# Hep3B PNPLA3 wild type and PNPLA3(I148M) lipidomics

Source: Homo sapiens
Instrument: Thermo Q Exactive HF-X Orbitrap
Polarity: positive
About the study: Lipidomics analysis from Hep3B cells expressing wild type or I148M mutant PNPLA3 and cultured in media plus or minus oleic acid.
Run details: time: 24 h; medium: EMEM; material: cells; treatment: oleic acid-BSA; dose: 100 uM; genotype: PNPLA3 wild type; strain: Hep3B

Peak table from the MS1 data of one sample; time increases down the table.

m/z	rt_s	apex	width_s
848.7685	1263	1.5e6	4
704.6297	1263	1.5e6	14
1022.9080	1263	1.3e6	4
859.7152	1263	1.3e6	4
947.8025	1263	1.1e6	5
282.2786	1263	8.9e5	4
742.6487	1264	7.7e6	4
1036.8894	1264	3.4e6	4
729.6564	1264	1.9e6	18
419.3151	1264	1.4e6	10
995.8807	1264	4.2e6	5
1893.6753	1264	3.9e6	4
994.8774	1264	3.7e6	4
217.1042	1264	8.3e5	5
951.7758	1265	7.5e6	6
923.5908	1265	3.8e6	6
967.8775	1265	1.8e6	4
1849.6196	1266	6.7e6	4
972.8940	1266	5.2e6	7
1867.6592	1266	2.8e6	4
658.5089	1266	1.4e6	17
204.8471	1267	7.1e6	4
205.0701	1267	6.3e6	4
1868.6700	1267	5.6e6	5
971.8774	1267	5.5e6	9
204.9648	1267	5.0e6	4
232.7071	1267	4.6e6	6
204.8533	1267	3.6e6	4
205.0762	1267	3.3e6	3
232.8356	1267	2.2e6	4
940.2279	1268	6.9e6	4
214.4082	1268	6.8e6	6
232.7144	1268	4.1e6	6
232.9650	1268	3.0e6	4
914.8266	1268	2.9e6	5
232.9582	1268	2.8e6	4
302.7900	1268	2.4e6	10
913.8196	1268	2.0e6	4
202.0681	1269	7.9e6	4
201.9566	1269	6.7e6	4
1823.6069	1269	5.5e6	4
202.1797	1269	5.0e6	5
202.0741	1269	4.8e6	4
202.1854	1269	2.9e6	4
1842.6525	1269	2.4e6	8
905.9176	1271	7.9e6	4
896.9205	1271	6.9e6	6
912.8481	1271	6.7e6	6
960.8579	1271	6.6e6	9
1797.5920	1271	5.7e6	4
925.7630	1271	4.9e6	7
897.9122	1271	4.3e6	6
887.8060	1271	4.2e6	5
913.8649	1271	3.8e6	6
226.4545	1271	2.8e6	6
226.4609	1271	2.2e6	5
226.2036	1272	3.9e6	5
226.2102	1272	2.8e6	6
1771.5773	1273	3.8e6	5
302.7940	1273	2.0e6	13
871.2442	1273	5.2e6	4
886.4875	1273	5.0e6	4
214.4048	1273	4.7e6	5
872.2350	1273	2.9e6	4
1746.5602	1273	2.6e6	4
219.6999	1273	2.6e6	5
219.7062	1273	2.2e6	4
219.9510	1273	2.1e6	4
219.9566	1273	1.9e6	4
934.8421	1274	7.3e6	4
640.6025	1274	2.8e6	6
1744.5587	1274	2.5e6	4
899.7446	1275	5.2e6	4
1501.3829	1275	4.6e6	5
1527.4001	1275	2.6e6	6
1779.6275	1275	1.7e6	4
850.7831	1276	5.7e6	3
981.8650	1276	3.4e6	4
942.8476	1276	2.8e6	4
860.1267	1276	1.8e6	4
1289.1874	1277	6.8e6	7
936.8075	1277	4.3e6	4
873.7299	1277	3.7e6	4
994.8792	1277	3.6e6	5
600.4674	1277	1.0e6	13
671.5739	1278	3.2e6	4
1237.1550	1278	2.9e6	5
664.4571	1278	1.7e6	13
1834.7058	1278	1.6e6	4
259.2418	1278	1.6e6	4
1911.7515	1278	1.4e6	5
1020.8963	1278	1.2e6	11
702.5352	1278	1.1e6	27
247.2417	1278	1.1e6	6
701.5824	1278	8.6e5	5
1808.6965	1279	6.0e6	4
987.8334	1279	3.1e6	7
419.3152	1279	2.9e6	16
1859.7198	1279	2.4e6	4
1014.8524	1279	1.9e6	4
257.2261	1279	1.7e6	5
243.2106	1279	1.7e6	6
1886.7407	1279	1.7e6	5
215.1794	1279	1.5e6	4
391.2837	1279	1.3e6	14
680.4800	1279	1.3e6	14
760.6718	1279	1.2e6	13
287.2730	1279	1.2e6	4
203.1792	1279	1.2e6	4
233.2261	1279	9.7e5	4
1058.9120	1279	9.7e5	7
1038.9062	1279	8.0e5	7
916.8322	1280	4.9e6	7
961.8181	1280	3.7e6	9
1341.2198	1280	3.1e6	6
969.8673	1280	2.7e6	7
697.5895	1280	1.9e6	5
617.5499	1280	1.8e6	7
954.8471	1280	1.2e6	5
540.4469	1280	1.2e6	26
717.6129	1280	7.1e5	13
939.8364	1280	5.6e5	9
949.8183	1280	7.5e6	5
645.5810	1280	3.4e6	5
1000.8905	1280	2.4e6	7
274.2738	1280	2.0e6	230
965.7925	1280	1.8e6	6
1003.8096	1280	1.2e6	5
723.5106	1280	9.6e5	13
1831.6586	1280	7.8e5	8
314.3244	1280	7.1e5	9
888.8375	1281	1.6e6	5
869.8248	1281	1.4e6	4
1037.8510	1281	8.9e5	5
1330.2234	1281	5.7e5	7
890.8162	1282	5.1e6	5
1367.2340	1282	2.4e6	6
383.3301	1282	1.5e6	6
1846.6819	1282	1.3e6	5
964.9085	1282	1.0e6	12
420.3180	1282	8.1e5	12
1884.6982	1282	7.9e5	8
229.7079	1282	6.6e5	5
1910.7121	1282	5.9e5	6
862.8215	1283	6.2e6	5
974.8730	1283	6.1e6	6
939.7773	1283	5.0e6	6
591.5344	1283	2.9e6	7
1420.2674	1283	2.6e6	3
1819.6639	1283	2.3e6	5
1393.2490	1283	1.8e6	4
589.5553	1283	1.6e6	4
1419.2654	1283	1.5e6	4
1619.4639	1283	1.5e6	5
313.1430	1283	1.1e6	14
707.6049	1283	1.1e6	13
234.0970	1283	1.0e6	13
1857.6772	1283	7.6e5	6
1567.4315	1283	7.5e5	7
1030.9723	1283	5.8e5	4
619.5655	1284	6.1e6	6
723.6014	1284	6.0e6	14
570.4573	1284	1.6e6	227
1593.4471	1284	1.2e6	6
739.5755	1284	9.5e5	7
211.1327	1284	6.0e5	13
1793.6456	1285	2.2e6	5
864.7988	1285	1.0e6	4
512.4157	1285	8.2e5	16
927.0458	1285	8.1e5	7
674.6181	1285	6.5e5	8
911.7482	1285	6.1e5	5
948.8575	1286	6.3e6	5
996.8945	1286	5.2e6	8
1061.9286	1286	4.6e6	6
913.7614	1286	4.2e6	5
1060.9260	1286	4.1e6	6
759.6724	1286	2.1e6	228
563.5393	1286	1.6e6	6
1767.6329	1286	1.4e6	5
1039.8641	1286	1.2e6	8
885.0835	1286	1.1e6	4
271.1514	1286	9.8e5	7
786.5995	1286	7.4e5	9
1052.9182	1286	6.9e5	8
1079.9445	1286	5.7e5	5
593.5496	1287	3.6e6	5
836.8057	1287	3.4e6	5
704.6309	1287	1.5e6	16
1027.9110	1287	1.4e6	12
504.0406	1287	7.7e5	11
468.3892	1287	5.9e5	10
871.7726	1288	4.4e6	5
565.5186	1288	1.2e6	8
923.8477	1288	1.1e6	4
381.3513	1288	9.3e5	4
1022.9099	1288	9.0e5	5
1303.2011	1288	7.4e5	8
290.2686	1288	6.4e5	13
654.6181	1289	2.8e6	4
